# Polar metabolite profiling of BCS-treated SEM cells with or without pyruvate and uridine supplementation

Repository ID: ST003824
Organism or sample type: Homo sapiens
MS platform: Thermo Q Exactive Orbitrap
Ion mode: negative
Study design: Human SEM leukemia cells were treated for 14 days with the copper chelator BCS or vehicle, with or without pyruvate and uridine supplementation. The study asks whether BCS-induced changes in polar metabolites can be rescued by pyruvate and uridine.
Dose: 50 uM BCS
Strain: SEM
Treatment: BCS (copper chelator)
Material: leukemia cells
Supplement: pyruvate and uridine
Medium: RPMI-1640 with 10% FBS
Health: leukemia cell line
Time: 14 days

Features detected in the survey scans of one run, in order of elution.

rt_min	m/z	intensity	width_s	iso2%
18.01	93.861	9.2e4	6	-
18.01	83.726	8.3e4	25	-
18.01	314.918	6.3e4	4	-
18.01	509.840	5.5e4	6	-
18.03	600.817	1.3e5	12	-
18.03	295.405	3.7e5	13	-
18.03	122.972	2.4e5	13	-
18.03	134.973	2.3e5	34	-
18.03	699.776	2.3e5	5	-
18.03	266.928	1.9e5	4	-
18.03	458.826	1.8e5	15	-
18.03	76.199	1.4e5	13	-
18.03	70.313	1.4e5	6	-
18.03	384.875	1.2e5	4	-
18.03	73.727	1.1e5	25	-
18.03	394.852	9.7e4	23	-
18.03	378.885	8.7e4	6	-
18.05	334.854	1.8e5	26	-
18.05	228.908	1.5e5	28	-
18.06	202.953	1.2e6	29	-
18.06	163.963	6.9e5	31	-
18.06	442.865	6.5e5	24	-
18.06	171.960	5.2e5	26	-
18.06	878.214	3.8e5	15	-
18.06	246.898	3.4e5	22	-
18.06	182.989	3.1e5	35	-
18.06	156.955	2.8e5	20	-
18.06	165.973	2.4e5	20	-
18.06	865.729	2.2e5	23	-
18.06	767.752	2.0e5	13	-
18.06	163.015	2.0e5	18	-
18.06	694.804	1.7e5	18	-
18.06	760.762	1.4e5	7	-
18.06	129.030	1.2e5	6	-
18.06	100.001	1.2e5	19	-
18.06	697.109	1.0e5	7	-
18.06	288.887	1.0e5	23	-
18.06	399.884	8.6e4	19	-
18.06	163.061	8.1e4	7	-
18.06	299.044	7.9e4	3	-
